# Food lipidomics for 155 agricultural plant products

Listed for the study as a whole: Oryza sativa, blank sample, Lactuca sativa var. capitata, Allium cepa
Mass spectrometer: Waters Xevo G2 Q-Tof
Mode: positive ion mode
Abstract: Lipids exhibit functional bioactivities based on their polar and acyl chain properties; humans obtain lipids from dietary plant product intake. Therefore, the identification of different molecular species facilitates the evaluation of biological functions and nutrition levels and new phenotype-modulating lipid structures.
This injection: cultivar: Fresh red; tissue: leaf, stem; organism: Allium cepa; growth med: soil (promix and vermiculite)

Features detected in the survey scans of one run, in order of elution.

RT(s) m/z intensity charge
500 873.579 4.4e2 -
500 392.290 3.7e2 -
501 965.825 1.0e3 -
501 664.648 9.4e2 -
501 872.790 8.3e2 -
501 573.495 6.7e2 -
501 936.786 6.0e2 -
501 942.843 5.5e2 -
501 943.878 4.6e2 -
501 864.818 3.0e2 -
502 872.547 6.5e2 -
502 874.814 5.4e2 -
502 279.157 4.7e2 -
502 928.822 4.6e2 -
502 688.483 3.8e2 -
502 976.820 3.2e2 -
503 941.835 5.5e2 -
503 203.176 3.4e2 -
503 694.714 1.4e3 -
503 749.617 1.1e3 1
503 967.818 4.4e2 -
503 1194.022 3.4e2 -
503 1203.337 3.4e2 -
503 944.887 2.9e2 -
503 914.805 2.9e2 -
503 391.284 1.3e3 -
503 749.626 9.9e2 1
503 863.792 7.2e2 1
503 679.616 6.0e2 -
503 749.741 5.3e2 -
503 750.614 4.5e2 -
503 894.576 4.0e2 -
503 876.794 2.7e2 -
504 708.721 1.3e3 -
504 1036.878 6.7e2 -
504 927.817 6.7e2 -
504 890.833 6.1e2 -
504 692.703 5.6e2 -
504 680.683 5.5e2 -
504 1204.333 5.3e2 -
504 998.854 2.7e2 -
504 999.816 2.7e2 -
504 1038.902 2.5e2 -
504 691.691 8.0e2 -
504 861.783 6.7e2 -
504 279.164 4.5e2 -
504 1207.011 3.1e2 -
504 118.083 2.6e2 -
504 1035.898 6.7e2 -
504 783.572 3.2e2 -
504 750.756 3.1e2 -
504 714.503 6.4e2 -
504 1193.000 3.1e2 -
504 784.578 3.1e2 -
504 338.336 2.7e2 -
505 695.712 1.0e3 -
505 690.496 8.1e2 -
505 807.695 3.5e2 -
505 784.533 2.8e2 -
506 673.601 5.6e2 -
506 759.575 3.9e2 -
506 111.090 3.6e2 -
506 691.616 3.4e2 -
506 688.485 3.4e2 -
506 409.377 3.1e2 -
506 207.159 2.5e2 -
506 869.700 1.4e3 -
506 190.952 6.8e2 -
506 767.648 3.9e2 -
506 888.795 3.8e2 -
507 872.583 1.1e3 -
507 688.500 5.2e2 -
507 855.750 4.2e2 -
507 918.796 7.7e2 1
507 735.739 6.2e2 1
507 395.360 5.2e2 -
507 949.803 4.7e2 -
507 695.462 3.4e2 -
507 919.835 3.3e2 -
507 855.713 3.2e2 -
507 756.552 2.8e2 -
508 876.812 1.2e3 -
508 695.725 8.2e2 -
508 949.793 7.1e2 -
508 904.788 4.9e2 -
508 905.811 3.9e2 1
508 575.513 3.0e2 -
508 950.772 2.5e2 -
508 853.586 8.6e2 -
508 964.856 7.7e2 -
508 892.805 4.9e2 -
508 690.635 4.2e2 -
509 537.430 1.0e3 -
509 913.775 5.3e2 -
509 851.600 3.5e2 -
509 803.751 2.8e2 -
509 910.817 2.5e2 -
510 811.747 1.1e3 -
510 895.716 5.2e2 -
510 575.486 4.0e2 -
510 167.032 2.9e2 -
510 930.803 2.6e2 -
511 879.743 1.1e3 1
511 880.737 9.5e2 -
511 991.867 5.0e2 -
511 782.501 4.3e2 -
511 938.813 3.0e2 -
512 926.822 6.1e2 -
512 782.580 4.7e2 -
512 689.485 4.0e2 -
512 907.527 2.7e2 -
512 966.790 2.6e2 -
512 873.620 2.5e2 -
513 895.738 5.9e2 -
513 912.802 5.5e2 -
513 338.342 4.9e2 -
513 688.484 4.9e2 -
514 836.767 1.5e3 1
514 690.509 1.1e3 -
515 1035.884 1.1e3 -
515 960.825 9.3e2 -
515 834.717 7.5e2 1
515 878.805 7.0e2 -
515 1036.923 6.4e2 -
515 731.649 5.6e2 -
515 781.496 5.4e2 -
515 756.542 3.2e2 -
515 674.586 2.7e2 -
515 1037.891 2.6e2 -
516 959.815 7.7e2 -
516 732.662 5.4e2 1
516 970.866 3.6e2 -
516 1365.201 2.9e2 -
516 716.519 2.9e2 -
516 914.818 2.8e2 -
516 427.384 2.6e2 -
518 836.791 9.9e2 -
518 906.771 8.8e2 -
518 617.607 2.6e2 -
518 1030.894 2.6e2 -
518 118.090 2.5e2 -
519 1364.214 6.2e2 -
519 190.957 7.5e2 -
519 967.837 6.3e2 -
519 666.602 3.6e2 -
519 167.036 3.3e2 -
519 1377.215 2.7e2 -
520 692.612 1.4e3 -
520 149.931 1.0e3 -
520 894.537 4.4e2 1
520 191.183 3.2e2 -
520 895.571 2.9e2 -
521 863.801 1.2e3 -
521 839.775 8.0e2 -
521 255.208 7.0e2 -
521 793.505 3.3e2 -
521 969.848 2.8e2 -
522 365.317 1.1e3 -
522 1021.880 8.0e2 -
522 863.771 7.6e2 -
522 714.507 6.2e2 1
522 898.802 6.0e2 -
522 593.524 4.9e2 -
522 780.547 3.9e2 -
522 745.652 3.4e2 -
522 575.494 3.2e2 -
522 802.742 1.2e3 1
522 147.932 1.0e3 -
522 758.560 6.4e2 -
522 612.542 4.4e2 -
522 583.515 4.0e2 -
522 939.820 3.1e2 -
522 803.775 2.6e2 -
523 383.331 1.6e3 -
523 1039.694 1.1e3 -
523 993.862 7.8e2 -
523 690.501 7.2e2 -
523 203.177 6.9e2 -
523 897.775 4.1e2 -
523 992.882 1.5e3 -
523 803.736 7.1e2 -
523 888.824 6.2e2 -
523 893.534 5.5e2 -
523 722.745 4.7e2 -
523 954.842 3.8e2 -
523 687.598 2.8e2 -
523 481.398 2.8e2 -
524 1040.703 1.2e3 -
524 782.566 9.3e2 -
524 483.489 7.1e2 -
524 688.497 7.5e2 -
524 865.784 6.1e2 -
524 889.812 6.1e2 -
524 500.516 4.9e2 -
524 750.709 3.4e2 -
524 1080.878 2.7e2 -
525 1055.697 4.2e2 1
525 895.547 4.0e2 -
525 890.803 3.5e2 -
525 759.579 3.2e2 -
